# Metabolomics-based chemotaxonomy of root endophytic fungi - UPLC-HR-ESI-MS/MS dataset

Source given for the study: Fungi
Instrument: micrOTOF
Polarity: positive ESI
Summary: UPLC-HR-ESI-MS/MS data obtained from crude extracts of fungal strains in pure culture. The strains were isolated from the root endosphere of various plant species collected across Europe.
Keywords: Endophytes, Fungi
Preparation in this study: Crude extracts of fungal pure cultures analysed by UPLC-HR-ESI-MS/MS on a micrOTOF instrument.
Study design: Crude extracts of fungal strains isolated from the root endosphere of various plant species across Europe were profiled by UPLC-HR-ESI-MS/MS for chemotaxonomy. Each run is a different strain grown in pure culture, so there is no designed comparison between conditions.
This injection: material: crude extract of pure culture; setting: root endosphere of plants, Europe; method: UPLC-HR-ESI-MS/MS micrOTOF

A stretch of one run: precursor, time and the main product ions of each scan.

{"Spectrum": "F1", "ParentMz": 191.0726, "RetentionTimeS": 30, "ions": [[115.0378, 54], [115.0446, 96], [115.0514, 88], [115.0583, 53], [117.0629, 100], [117.0698, 94], [117.0767, 55], [123.0399, 60], [123.0470, 71], [123.0540, 53]]}

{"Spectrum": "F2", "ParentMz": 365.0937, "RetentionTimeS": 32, "ions": [[96.9180, 90], [96.9242, 73], [152.0636, 100], [152.0715, 68], [186.0762, 67], [198.9666, 88], [198.9756, 88], [203.0455, 73], [203.0546, 98], [203.0636, 68]]}

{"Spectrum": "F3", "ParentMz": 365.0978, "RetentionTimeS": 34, "ions": [[110.0590, 20], [134.0543, 23], [148.0571, 22], [152.0636, 100], [170.0708, 89], [171.1077, 27], [182.0352, 20], [191.0296, 22], [203.0365, 49], [234.0858, 21]]}

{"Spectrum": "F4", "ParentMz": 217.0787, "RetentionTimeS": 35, "ions": [[96.9117, 79], [96.9180, 61], [103.0196, 100], [115.0514, 94], [118.0407, 70], [122.0556, 64], [155.0700, 100], [158.0815, 100], [170.1205, 91], [179.0400, 70]]}

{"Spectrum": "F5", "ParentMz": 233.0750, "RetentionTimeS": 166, "ions": [[95.0389, 28], [95.0451, 40], [95.0513, 31], [109.0220, 31], [121.0613, 30], [123.0399, 59], [124.0493, 51], [129.0647, 50], [147.0387, 100], [233.0762, 93]]}

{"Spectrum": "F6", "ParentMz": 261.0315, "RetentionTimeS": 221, "ions": [[98.9732, 34], [114.9697, 35], [114.9765, 88], [114.9833, 100], [114.9901, 58], [135.0784, 35], [135.0857, 34], [174.0193, 38], [174.0277, 41], [185.0553, 36]]}

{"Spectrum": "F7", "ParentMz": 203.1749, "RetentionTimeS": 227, "ions": [[95.0761, 47], [95.0823, 79], [95.0885, 74], [95.0947, 42], [105.0666, 100], [107.0812, 43], [119.0849, 89], [133.1001, 44], [145.0968, 38], [146.0393, 40]]}

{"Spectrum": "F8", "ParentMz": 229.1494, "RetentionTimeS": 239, "ions": [[104.8714, 80], [121.1032, 80], [129.0069, 70], [131.0782, 47], [137.0935, 80], [145.0968, 90], [161.0578, 100]]}

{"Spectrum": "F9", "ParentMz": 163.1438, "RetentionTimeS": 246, "ions": [[98.0718, 67], [98.0781, 92], [98.0843, 58], [105.0666, 75], [108.0956, 80], [115.0514, 75], [117.0698, 73], [120.0780, 100], [120.1128, 95], [129.0502, 92]]}

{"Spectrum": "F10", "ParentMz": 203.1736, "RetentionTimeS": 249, "ions": [[97.0055, 30], [97.0117, 30], [105.0600, 61], [105.0666, 100], [105.0731, 77], [119.0710, 37], [119.0779, 88], [119.0849, 97], [119.0918, 48], [159.1132, 44]]}

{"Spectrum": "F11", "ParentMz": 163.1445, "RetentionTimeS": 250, "ions": [[103.0518, 100], [115.0105, 42], [125.0984, 23], [129.0430, 31], [155.8856, 23], [155.9015, 17]]}

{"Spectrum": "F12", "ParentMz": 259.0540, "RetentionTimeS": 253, "ions": [[107.0089, 39], [117.9303, 37], [117.9372, 36], [147.0310, 42], [147.0387, 77], [147.0464, 73], [231.0059, 53], [231.0155, 99], [231.0252, 100], [231.0348, 62]]}

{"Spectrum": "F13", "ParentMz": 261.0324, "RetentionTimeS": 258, "ions": [[97.9649, 49], [175.0261, 88], [175.0345, 100], [175.0429, 51], [195.0976, 57], [195.1064, 50], [231.0155, 71], [231.0252, 92], [231.0348, 76], [231.0445, 53]]}

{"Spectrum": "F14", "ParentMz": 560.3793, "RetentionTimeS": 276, "ions": [[195.0976, 58], [244.1316, 40], [312.1525, 35], [317.6862, 45], [323.2344, 40], [411.6661, 86], [411.6918, 100], [411.7692, 67], [412.0141, 38], [459.2538, 58]]}

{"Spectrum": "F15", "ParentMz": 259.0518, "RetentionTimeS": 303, "ions": [[117.9234, 28], [135.1078, 33], [185.0553, 100], [186.0588, 32], [187.0738, 33], [213.0388, 76], [216.0435, 32], [241.0355, 41], [244.0324, 72], [259.0492, 95]]}

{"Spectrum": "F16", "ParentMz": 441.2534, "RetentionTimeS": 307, "ions": [[119.0779, 77], [119.0849, 100], [119.0918, 75], [174.1198, 73], [174.1282, 72], [195.0887, 81], [195.0975, 94], [195.1064, 72], [411.6660, 74], [411.6918, 78]]}

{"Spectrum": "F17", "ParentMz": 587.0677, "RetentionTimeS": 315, "ions": [[189.0333, 30], [211.0135, 27], [261.0668, 30], [261.0771, 30], [273.0851, 32], [411.6660, 100], [411.6918, 82], [411.7691, 54], [499.0896, 28], [527.0676, 35]]}

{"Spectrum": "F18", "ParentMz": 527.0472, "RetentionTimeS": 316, "ions": [[115.0446, 22], [119.0849, 21], [267.0836, 33], [282.1216, 29], [286.6842, 53], [332.1558, 23], [332.2947, 22], [411.6660, 71], [411.6918, 100], [411.7691, 36]]}

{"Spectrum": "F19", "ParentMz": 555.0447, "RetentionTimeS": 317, "ions": [[152.0636, 55], [283.0183, 43], [411.6660, 96], [411.6918, 52], [411.7691, 56], [486.0376, 46], [487.0462, 74], [498.0544, 47], [525.0428, 70], [526.0474, 100]]}

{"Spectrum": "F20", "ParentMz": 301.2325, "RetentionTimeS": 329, "ions": [[95.0451, 71], [95.0513, 95], [95.0575, 78], [102.1254, 76], [102.1319, 100], [102.1383, 100], [113.0573, 47], [142.1210, 41], [164.9743, 41], [167.0610, 50]]}

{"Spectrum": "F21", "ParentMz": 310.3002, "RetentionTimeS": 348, "ions": [[96.0446, 46], [96.0508, 64], [97.9900, 48], [119.0641, 52], [183.1852, 46], [195.0887, 82], [195.0975, 100], [195.1064, 57], [195.1241, 46], [255.0475, 50]]}

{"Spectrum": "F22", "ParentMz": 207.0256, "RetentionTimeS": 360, "ions": [[95.0761, 47], [103.0517, 65], [114.0929, 67], [119.0848, 61], [133.0121, 100], [161.0900, 47], [163.0305, 69], [164.9580, 71], [169.0287, 51], [194.1053, 78]]}

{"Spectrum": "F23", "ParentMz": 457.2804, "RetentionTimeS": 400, "ions": [[135.1078, 62], [135.1152, 60], [157.0930, 66], [157.1010, 57], [184.1061, 42], [195.0975, 56], [195.1064, 57], [411.6660, 78], [411.6917, 100], [411.7691, 56]]}

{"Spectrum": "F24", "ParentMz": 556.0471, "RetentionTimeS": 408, "ions": [[143.0841, 25], [156.9259, 25], [193.0890, 25], [255.1083, 26], [327.1167, 22], [364.2036, 24], [411.6660, 100], [411.6917, 83], [411.7691, 50], [485.0998, 22]]}

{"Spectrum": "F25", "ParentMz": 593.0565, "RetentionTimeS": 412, "ions": [[195.0886, 45], [195.0975, 64], [195.1064, 61], [411.6660, 77], [411.6917, 100], [411.7691, 69], [557.0367, 39], [557.0518, 55], [557.0667, 65], [593.0508, 49]]}

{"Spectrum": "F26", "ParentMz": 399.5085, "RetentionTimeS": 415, "ions": [[111.0807, 71], [129.0574, 71], [135.1078, 71], [159.1132, 76], [171.1076, 100], [171.1159, 85], [197.1253, 90], [197.1342, 70], [209.1264, 77], [211.1427, 70]]}

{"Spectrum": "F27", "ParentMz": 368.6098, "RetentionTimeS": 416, "ions": [[95.0822, 58], [95.0884, 53], [109.0949, 99], [109.1016, 100], [109.1082, 65], [109.1148, 47], [201.1133, 49], [310.2813, 58], [310.2925, 81], [310.3037, 62]]}

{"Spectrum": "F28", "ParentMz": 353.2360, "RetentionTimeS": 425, "ions": [[95.0822, 38], [105.0730, 82], [121.1032, 98], [131.0854, 63], [155.0857, 47], [170.0955, 61], [193.0890, 55], [195.1064, 100], [196.1101, 67], [209.1173, 54]]}

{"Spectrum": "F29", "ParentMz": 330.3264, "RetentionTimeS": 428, "ions": [[95.0760, 61], [95.0822, 62], [95.0884, 29], [109.0618, 31], [294.2936, 45], [294.3045, 83], [294.3154, 100], [294.3263, 75], [294.3372, 41], [295.3077, 33]]}

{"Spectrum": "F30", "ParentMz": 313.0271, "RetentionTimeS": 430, "ions": [[95.0760, 40], [95.0822, 41], [102.1190, 55], [102.1254, 100], [102.1318, 81], [102.1383, 39], [111.1008, 39], [112.9763, 38], [133.0927, 47], [133.1000, 48]]}
